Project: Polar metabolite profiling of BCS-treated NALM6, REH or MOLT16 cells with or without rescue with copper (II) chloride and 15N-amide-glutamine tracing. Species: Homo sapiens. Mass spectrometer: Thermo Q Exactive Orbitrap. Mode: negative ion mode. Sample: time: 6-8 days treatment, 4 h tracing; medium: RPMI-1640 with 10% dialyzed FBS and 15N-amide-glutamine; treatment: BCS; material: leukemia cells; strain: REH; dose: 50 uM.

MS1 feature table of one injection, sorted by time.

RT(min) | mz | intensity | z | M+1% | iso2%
9.02 | 401.058 | 6.2e5 | 1 | 8 | -
9.02 | 436.082 | 3.4e5 | - | - | -
9.02 | 377.073 | 1.9e5 | - | - | -
9.02 | 319.079 | 1.6e5 | - | - | -
9.05 | 304.061 | 1.9e5 | - | - | -
9.07 | 391.034 | 1.7e6 | 1 | 13 | -
9.07 | 435.079 | 1.6e6 | - | - | -
9.07 | 383.048 | 1.4e6 | 1 | 14 | -
9.07 | 363.039 | 1.1e6 | 1 | 11 | -
9.07 | 563.950 | 8.7e5 | - | - | -
9.07 | 409.044 | 7.8e5 | 1 | 15 | -
9.07 | 383.986 | 5.8e5 | - | - | -
9.07 | 408.060 | 5.1e5 | - | - | -
9.07 | 465.071 | 4.2e5 | - | - | -
9.07 | 390.037 | 4.2e5 | - | - | -
9.07 | 379.033 | 4.0e5 | - | - | -
9.07 | 345.028 | 3.6e5 | - | - | -
9.07 | 333.028 | 3.4e5 | - | - | -
9.07 | 344.046 | 2.9e5 | 1 | 32 | -
9.07 | 362.042 | 2.5e5 | - | - | -
9.07 | 445.044 | 2.2e5 | - | - | -
9.07 | 408.047 | 2.1e5 | - | - | -
9.07 | 698.081 | 2.0e5 | - | - | -
9.07 | 431.078 | 1.9e5 | - | - | -
9.07 | 146.019 | 2.6e6 | - | - | -
9.07 | 152.990 | 1.7e6 | - | - | -
9.07 | 397.964 | 8.7e5 | - | - | -
9.07 | 229.987 | 7.5e5 | - | - | -
9.07 | 199.984 | 6.7e5 | - | - | -
9.07 | 350.976 | 5.9e5 | - | - | -
9.07 | 201.053 | 5.2e5 | - | - | -
9.07 | 163.075 | 4.7e5 | - | - | -
9.07 | 394.993 | 4.5e5 | - | - | -
9.07 | 394.939 | 4.1e5 | - | - | -
9.07 | 155.994 | 3.4e5 | - | - | -
9.07 | 394.944 | 3.4e5 | - | - | -
9.07 | 586.993 | 3.1e5 | - | - | -
9.07 | 338.045 | 2.7e5 | - | - | -
9.07 | 407.064 | 2.6e5 | - | - | -
9.07 | 519.981 | 2.2e5 | - | - | -
9.07 | 170.011 | 2.0e5 | - | - | -
9.07 | 348.050 | 1.9e5 | - | - | -
9.07 | 266.089 | 1.7e5 | - | - | -
9.10 | 173.011 | 2.2e6 | - | - | -
9.10 | 89.025 | 1.9e6 | - | - | -
9.10 | 161.011 | 1.5e6 | - | - | -
9.10 | 71.014 | 1.2e6 | - | - | -
9.10 | 198.991 | 1.1e6 | - | - | -
9.10 | 117.021 | 1.1e6 | - | - | -
9.10 | 103.004 | 1.0e6 | - | - | -
9.10 | 212.076 | 6.0e5 | - | - | -
9.10 | 151.053 | 5.7e5 | - | - | -
9.10 | 130.024 | 5.6e5 | - | - | -
9.10 | 149.037 | 4.7e5 | - | - | -
9.10 | 787.117 | 4.6e5 | - | - | -
9.10 | 200.999 | 4.2e5 | - | - | -
9.10 | 137.037 | 3.6e5 | - | - | -
9.10 | 160.027 | 3.1e5 | - | - | -
9.10 | 130.053 | 3.1e5 | - | - | -
9.10 | 171.031 | 2.8e5 | - | - | -
9.10 | 121.043 | 2.7e5 | - | - | -
9.10 | 153.032 | 2.5e5 | - | - | -
9.10 | 461.075 | 2.1e5 | - | - | -
9.10 | 259.046 | 1.9e5 | - | - | -
9.10 | 123.058 | 1.9e5 | - | - | -
9.10 | 229.960 | 1.7e5 | - | - | -
9.10 | 331.050 | 1.7e5 | - | - | -
9.12 | 245.031 | 2.4e6 | - | - | -
9.12 | 540.055 | 2.1e6 | 1 | 18 | 6
9.12 | 317.033 | 6.6e5 | - | - | -
9.12 | 316.035 | 3.9e5 | - | - | -
9.12 | 338.017 | 2.7e5 | - | - | -
9.12 | 281.471 | 2.7e5 | - | - | -
9.12 | 293.177 | 2.6e5 | - | - | -
9.12 | 320.965 | 1.8e5 | - | - | -
9.12 | 343.043 | 2.3e6 | - | - | -
9.12 | 128.050 | 1.7e6 | - | - | -
9.12 | 348.063 | 8.0e5 | - | - | -
9.12 | 347.043 | 7.4e5 | - | - | -
9.12 | 449.076 | 7.2e5 | 1 | 14 | -
9.12 | 341.073 | 6.7e5 | 1 | 11 | -
9.12 | 125.008 | 3.3e5 | - | - | -
9.12 | 259.978 | 3.3e5 | - | - | -
9.12 | 278.999 | 3.1e5 | - | - | -
9.12 | 421.064 | 3.1e5 | - | - | -
9.12 | 429.049 | 3.0e5 | - | - | -
9.12 | 361.023 | 2.8e5 | - | - | -
9.12 | 109.042 | 2.4e5 | - | - | -
9.12 | 441.090 | 2.4e5 | - | - | -
9.12 | 363.057 | 2.2e5 | - | - | -
9.12 | 366.972 | 2.2e5 | - | - | -
9.12 | 367.029 | 2.2e5 | - | - | -
9.12 | 264.073 | 2.0e5 | - | - | -
9.12 | 448.079 | 2.0e5 | - | - | -
9.12 | 135.058 | 1.9e5 | - | - | -
9.12 | 274.972 | 1.7e5 | - | - | -
9.12 | 370.060 | 1.7e5 | - | - | -
9.12 | 290.089 | 1.6e5 | - | - | -
9.14 | 392.053 | 3.4e5 | - | - | -
9.15 | 255.234 | 8.4e5 | 1 | 28 | -
9.15 | 283.265 | 2.8e5 | - | - | -
9.16 | 377.043 | 3.3e5 | - | - | -
9.17 | 322.022 | 1.5e6 | - | - | -
9.17 | 332.076 | 1.3e6 | - | - | -
9.17 | 203.021 | 9.8e5 | - | - | -
9.17 | 303.466 | 9.2e5 | 2 | 34 | -
9.17 | 249.023 | 8.7e5 | - | - | -
9.17 | 261.062 | 8.3e5 | - | - | -
9.17 | 393.080 | 5.8e5 | - | - | -
9.17 | 390.050 | 5.4e5 | - | - | -
9.17 | 276.073 | 5.2e5 | - | - | -
9.17 | 350.050 | 5.0e5 | - | - | -
9.17 | 366.069 | 4.9e5 | 1 | 32 | -
9.17 | 230.068 | 4.6e5 | - | - | -
9.17 | 79.957 | 4.4e5 | - | - | -
9.17 | 263.042 | 3.7e5 | - | - | -
9.17 | 309.917 | 3.1e5 | - | - | -
9.17 | 426.955 | 3.0e5 | - | - | -
9.17 | 372.040 | 2.8e5 | - | - | -
9.17 | 362.052 | 2.8e5 | - | - | -
9.17 | 488.087 | 2.7e5 | - | - | -
9.17 | 459.092 | 2.7e5 | - | - | -
9.19 | 379.053 | 9.3e5 | - | - | -
9.19 | 387.039 | 5.4e5 | 1 | 14 | -
9.19 | 499.053 | 2.3e5 | - | - | -
9.19 | 390.999 | 1.9e5 | - | - | -
9.19 | 838.136 | 2.2e6 | 1 | 37 | -
9.19 | 456.088 | 1.6e6 | - | - | -
9.19 | 83.014 | 1.4e6 | - | - | -
9.19 | 147.064 | 1.2e6 | - | - | -
9.19 | 271.005 | 1.2e6 | - | - | -
9.19 | 396.972 | 1.1e6 | - | - | -
9.19 | 365.037 | 1.1e6 | 1 | 7 | 13
9.19 | 339.057 | 9.1e5 | - | - | -
9.19 | 165.021 | 9.1e5 | - | - | -
9.19 | 201.022 | 8.9e5 | - | - | -
9.19 | 308.982 | 7.1e5 | - | - | -
9.19 | 389.034 | 6.8e5 | - | - | -
9.19 | 276.988 | 6.6e5 | - | - | -
9.19 | 350.977 | 6.1e5 | - | - | -
9.19 | 369.004 | 6.0e5 | - | - | -
9.19 | 260.993 | 5.5e5 | - | - | -
9.19 | 394.052 | 4.3e5 | - | - | -
9.19 | 362.993 | 4.1e5 | - | - | -
9.19 | 292.068 | 3.5e5 | - | - | -
9.19 | 346.047 | 2.9e5 | - | - | -
9.19 | 432.129 | 2.8e5 | - | - | -
9.21 | 359.067 | 1.9e5 | - | - | -
9.24 | 496.096 | 1.7e5 | - | - | -
9.24 | 375.003 | 1.9e6 | 1 | 10 | -
9.24 | 217.047 | 1.7e6 | - | - | -
9.24 | 231.063 | 1.2e6 | - | - | -
9.24 | 333.068 | 7.1e5 | - | - | -
9.24 | 233.031 | 6.2e5 | - | - | -
9.24 | 535.076 | 5.6e5 | - | - | -
9.24 | 353.993 | 5.5e5 | 1 | 12 | -
9.24 | 426.938 | 5.4e5 | - | - | -
9.24 | 302.045 | 4.8e5 | - | - | -
9.24 | 564.953 | 4.7e5 | - | - | -
9.26 | 607.940 | 2.0e6 | 1 | 33 | 15
9.26 | 359.021 | 2.1e5 | - | - | -
9.27 | 86.001 | 2.5e6 | - | - | -
9.27 | 85.030 | 2.5e6 | - | - | -
9.27 | 143.000 | 1.8e6 | - | - | -
9.27 | 229.977 | 1.7e6 | - | - | -
9.27 | 213.983 | 1.7e6 | - | - | -
9.27 | 253.003 | 1.5e6 | - | - | -
9.27 | 157.015 | 1.1e6 | - | - | -
9.27 | 131.036 | 1.1e6 | - | - | -
9.27 | 234.993 | 9.3e5 | - | - | -
9.27 | 321.047 | 7.6e5 | - | - | -
9.27 | 393.014 | 6.7e5 | 1 | 13 | -
9.27 | 260.993 | 5.6e5 | - | - | -
9.27 | 498.040 | 5.0e5 | - | - | -
9.27 | 409.063 | 4.7e5 | - | - | -
9.27 | 302.052 | 4.4e5 | - | - | -
9.29 | 394.985 | 5.3e5 | - | - | -
9.29 | 375.014 | 5.1e5 | - | - | -
9.29 | 359.061 | 4.8e5 | - | - | -
9.29 | 475.066 | 3.5e5 | - | - | -
9.29 | 454.157 | 3.1e5 | - | - | -
9.32 | 549.060 | 6.5e5 | - | - | -
9.32 | 437.021 | 6.2e5 | - | - | -
9.32 | 247.047 | 6.0e5 | - | - | -
9.32 | 392.065 | 5.8e5 | - | - | -
9.32 | 409.100 | 5.8e5 | - | - | -
9.32 | 342.059 | 5.4e5 | - | - | -
9.36 | 393.014 | 1.3e6 | - | - | -
9.36 | 353.993 | 6.2e5 | - | - | -
9.38 | 426.938 | 7.3e5 | - | - | -
9.41 | 366.068 | 9.5e5 | - | - | -
9.41 | 410.103 | 6.0e5 | - | - | -
9.41 | 431.095 | 5.1e5 | - | - | -
9.41 | 370.060 | 4.1e5 | - | - | -
9.41 | 390.017 | 3.9e5 | - | - | -
9.44 | 86.001 | 1.8e6 | - | - | -
9.44 | 143.000 | 1.4e6 | - | - | -
9.44 | 234.992 | 1.0e6 | - | - | -
9.44 | 131.037 | 9.5e5 | - | - | -
9.44 | 535.076 | 7.2e5 | 1 | 11 | -
9.44 | 609.936 | 6.4e5 | - | - | -
9.44 | 549.060 | 6.0e5 | 1 | 20 | -
9.44 | 322.022 | 5.7e5 | - | - | -
9.44 | 390.050 | 5.2e5 | - | - | -
9.44 | 337.042 | 4.3e5 | - | - | -
9.44 | 346.043 | 4.2e5 | - | - | -
9.44 | 328.051 | 4.1e5 | - | - | -
9.44 | 449.075 | 3.0e5 | - | - | -
9.46 | 351.040 | 2.4e5 | - | - | -
9.46 | 432.062 | 1.9e5 | - | - | -
9.46 | 359.021 | 1.9e5 | - | - | -
9.46 | 359.067 | 1.6e5 | - | - | -
9.46 | 173.011 | 2.1e6 | - | - | -
9.46 | 119.037 | 1.8e6 | - | - | -
9.46 | 190.037 | 1.7e6 | - | - | -
9.46 | 350.050 | 5.9e5 | - | - | -
9.46 | 389.034 | 5.4e5 | - | - | -
9.46 | 154.016 | 5.0e5 | - | - | -
9.46 | 362.994 | 4.2e5 | - | - | -
9.46 | 303.466 | 3.5e5 | 2 | 19 | -
9.46 | 377.043 | 2.8e5 | - | - | -
9.48 | 292.068 | 1.0e6 | - | - | -
9.48 | 496.096 | 1.9e5 | - | - | -
9.49 | 327.048 | 1.9e6 | - | - | -
9.49 | 345.058 | 1.9e6 | 1 | 19 | -
9.49 | 188.057 | 1.5e6 | - | - | -
9.49 | 337.090 | 1.1e6 | 1 | 5 | -
9.49 | 389.014 | 1.0e6 | - | - | -
9.49 | 255.063 | 6.6e5 | - | - | -
9.49 | 468.101 | 4.3e5 | - | - | -
9.49 | 563.951 | 3.9e5 | - | - | -
9.49 | 551.071 | 3.9e5 | - | - | -
9.49 | 503.080 | 3.7e5 | 1 | 17 | -
9.49 | 529.088 | 3.7e5 | - | - | -
9.49 | 382.985 | 3.5e5 | - | - | -
9.49 | 431.078 | 3.1e5 | - | - | -
9.49 | 543.062 | 3.0e5 | - | - | -
9.49 | 445.078 | 2.8e5 | - | - | -
9.50 | 365.037 | 5.2e5 | - | - | -
9.51 | 272.090 | 1.6e6 | - | - | -
9.51 | 374.054 | 7.1e5 | - | - | -
9.51 | 291.073 | 4.6e5 | - | - | -
9.51 | 263.041 | 3.7e5 | - | - | -
9.51 | 407.045 | 3.2e5 | - | - | -
9.51 | 391.090 | 2.8e5 | - | - | -
9.51 | 394.018 | 2.4e5 | - | - | -
9.51 | 379.089 | 2.4e5 | - | - | -
9.53 | 254.992 | 5.5e5 | - | - | -
9.53 | 392.065 | 9.4e5 | - | - | -
9.53 | 276.988 | 7.6e5 | - | - | -
9.53 | 349.059 | 5.9e5 | - | - | -
9.53 | 260.993 | 4.2e5 | - | - | -
9.53 | 229.987 | 4.0e5 | - | - | -
9.53 | 343.042 | 3.7e5 | - | - | -
9.53 | 275.014 | 3.5e5 | - | - | -
9.53 | 460.079 | 2.6e5 | - | - | -
9.53 | 229.047 | 2.3e5 | - | - | -
9.53 | 254.079 | 2.2e5 | - | - | -
9.53 | 277.944 | 2.0e5 | - | - | -
9.53 | 395.173 | 1.9e5 | - | - | -
9.53 | 245.972 | 1.9e5 | - | - | -
9.58 | 321.047 | 1.9e6 | 1 | 14 | -
9.58 | 247.047 | 1.5e6 | 1 | 10 | -
9.58 | 381.982 | 1.2e6 | 1 | 17 | 13
9.58 | 392.053 | 1.1e6 | - | - | -
9.58 | 349.042 | 8.2e5 | - | - | -
9.58 | 461.075 | 7.9e5 | - | - | -
9.58 | 317.033 | 7.2e5 | - | - | -
9.58 | 489.071 | 5.2e5 | - | - | -
9.58 | 327.034 | 4.0e5 | - | - | -
9.58 | 290.991 | 3.5e5 | - | - | -
9.58 | 249.062 | 3.5e5 | - | - | -
9.58 | 262.057 | 3.3e5 | - | - | -
9.58 | 316.037 | 3.1e5 | - | - | -
9.58 | 322.079 | 2.9e5 | - | - | -
9.58 | 274.058 | 2.9e5 | - | - | -
9.58 | 382.064 | 2.5e5 | - | - | -
9.58 | 233.031 | 2.2e5 | - | - | -
9.58 | 231.063 | 2.1e5 | - | - | -
9.58 | 278.053 | 2.1e5 | - | - | -
9.58 | 370.060 | 2.0e5 | - | - | -
9.58 | 389.085 | 2.0e5 | - | - | -
9.58 | 507.081 | 2.0e5 | - | - | -
9.58 | 331.050 | 1.9e5 | - | - | -
9.58 | 391.054 | 1.9e5 | - | - | -
9.58 | 291.975 | 1.9e5 | - | - | -
9.58 | 481.085 | 1.9e5 | - | - | -
9.58 | 293.072 | 1.9e5 | - | - | -
9.58 | 238.979 | 1.8e5 | - | - | -
9.58 | 328.052 | 1.7e5 | - | - | -
9.58 | 273.073 | 1.7e5 | - | - | -
9.58 | 310.079 | 1.6e5 | - | - | -
9.58 | 273.063 | 1.6e5 | - | - | -
9.60 | 534.124 | 1.8e6 | 1 | 28 | 7
9.60 | 381.069 | 1.7e5 | - | - | -
9.61 | 175.088 | 1.8e6 | - | - | -
9.61 | 83.014 | 9.2e5 | - | - | -
9.61 | 155.000 | 5.6e5 | - | - | -
9.61 | 200.999 | 5.5e5 | - | - | -
9.61 | 128.001 | 5.0e5 | - | - | -
9.61 | 293.052 | 3.9e5 | - | - | -
9.61 | 157.016 | 3.8e5 | - | - | -
9.61 | 157.125 | 3.6e5 | - | - | -
9.61 | 73.030 | 3.4e5 | - | - | -
9.61 | 276.073 | 2.5e5 | - | - | -
9.61 | 166.045 | 2.5e5 | - | - | -
9.61 | 109.042 | 2.5e5 | - | - | -
9.61 | 259.046 | 2.3e5 | - | - | -
9.61 | 472.056 | 2.2e5 | - | - | -
9.61 | 248.078 | 2.1e5 | - | - | -
9.61 | 235.047 | 2.1e5 | - | - | -
9.61 | 427.074 | 2.1e5 | - | - | -
9.61 | 303.466 | 2.1e5 | - | - | -
9.61 | 389.053 | 2.0e5 | - | - | -
9.61 | 303.036 | 1.8e5 | - | - | -
9.61 | 341.073 | 1.8e5 | - | - | -
9.61 | 662.103 | 1.7e5 | - | - | -
9.61 | 372.039 | 1.7e5 | - | - | -
9.63 | 505.145 | 2.4e5 | 1 | 20 | -
9.63 | 119.037 | 2.0e6 | - | - | -
9.63 | 152.061 | 1.6e6 | - | - | -
9.63 | 152.990 | 1.5e6 | - | - | -
9.63 | 344.061 | 1.0e6 | - | - | -
9.63 | 364.991 | 1.0e6 | 1 | 30 | -
9.63 | 147.045 | 1.0e6 | - | - | -
9.63 | 138.988 | 7.6e5 | - | - | -
9.63 | 408.060 | 7.4e5 | - | - | -
9.63 | 319.079 | 7.4e5 | - | - | -
9.63 | 390.082 | 7.1e5 | - | - | -
9.63 | 208.047 | 6.1e5 | - | - | -
9.63 | 358.092 | 4.0e5 | 1 | 9 | -
9.63 | 377.043 | 3.8e5 | - | - | -
9.63 | 319.049 | 3.7e5 | - | - | -
9.63 | 568.130 | 3.7e5 | - | - | -
9.63 | 191.012 | 3.6e5 | - | - | -
9.63 | 154.029 | 3.6e5 | - | - | -
9.63 | 168.014 | 3.5e5 | - | - | -
9.63 | 295.068 | 3.0e5 | - | - | -
9.63 | 265.021 | 3.0e5 | - | - | -
9.63 | 407.013 | 3.0e5 | - | - | -
9.63 | 350.976 | 2.5e5 | - | - | -
9.63 | 229.987 | 2.5e5 | - | - | -
9.63 | 366.972 | 2.3e5 | - | - | -
9.63 | 407.064 | 2.3e5 | - | - | -
9.63 | 390.999 | 2.2e5 | - | - | -
9.63 | 387.038 | 1.9e5 | - | - | -
9.63 | 384.079 | 1.8e5 | - | - | -
9.63 | 435.061 | 1.7e5 | - | - | -
9.63 | 230.068 | 1.7e5 | - | - | -
9.63 | 346.047 | 1.6e5 | - | - | -
9.63 | 344.049 | 1.6e5 | - | - | -
9.65 | 102.057 | 1.8e6 | - | - | -
9.65 | 190.037 | 1.4e6 | - | - | -
9.65 | 168.029 | 1.3e6 | - | - | -
9.65 | 550.119 | 8.9e5 | 1 | 28 | -
9.65 | 104.036 | 8.1e5 | - | - | -
9.65 | 154.016 | 7.6e5 | - | - | -
9.65 | 130.016 | 6.3e5 | - | - | -
9.65 | 329.113 | 5.8e5 | - | - | -
9.65 | 315.082 | 5.1e5 | - | - | -
9.65 | 287.042 | 4.2e5 | - | - | -
9.65 | 160.027 | 3.8e5 | - | - | -
9.65 | 168.045 | 3.7e5 | - | - | -
9.65 | 409.009 | 2.8e5 | - | - | -
9.65 | 333.078 | 2.3e5 | - | - | -
9.65 | 163.075 | 2.1e5 | - | - | -
9.65 | 367.029 | 2.1e5 | - | - | -
9.65 | 398.957 | 1.9e5 | - | - | -
9.65 | 407.084 | 1.7e5 | - | - | -
9.65 | 333.028 | 1.7e5 | - | - | -
9.67 | 244.060 | 2.0e6 | - | - | -
9.68 | 323.063 | 2.2e6 | - | - | -
9.68 | 409.100 | 8.8e5 | 1 | 18 | -
9.68 | 337.042 | 5.6e5 | - | - | -
9.68 | 535.028 | 4.3e5 | - | - | -
9.68 | 405.068 | 3.4e5 | - | - | -
9.68 | 165.021 | 3.2e5 | - | - | -
9.68 | 152.013 | 3.0e5 | - | - | -
9.68 | 580.066 | 2.7e5 | - | - | -
9.68 | 142.016 | 2.0e5 | - | - | -
9.68 | 471.027 | 1.8e5 | - | - | -
9.68 | 258.063 | 1.7e5 | - | - | -
9.68 | 690.171 | 1.6e5 | - | - | -
9.70 | 573.032 | 2.0e6 | 1 | 20 | -
9.70 | 169.993 | 1.3e6 | - | - | -
9.70 | 589.027 | 6.8e5 | - | - | -
9.70 | 353.009 | 6.2e5 | 1 | 17 | -
9.70 | 262.019 | 5.4e5 | - | - | -
9.70 | 169.016 | 5.2e5 | - | - | -
9.70 | 185.988 | 4.2e5 | - | - | -
9.70 | 108.044 | 3.0e5 | - | - | -
9.70 | 125.026 | 2.9e5 | - | - | -
9.70 | 137.037 | 2.3e5 | - | - | -
9.70 | 278.003 | 1.8e5 | - | - | -
9.70 | 131.025 | 1.8e5 | - | - | -
9.70 | 355.053 | 1.8e5 | - | - | -
9.70 | 152.037 | 1.8e5 | - | - | -
9.73 | 71.014 | 8.7e5 | - | - | -
9.73 | 334.077 | 6.6e5 | - | - | -
9.73 | 88.004 | 4.8e5 | - | - | -
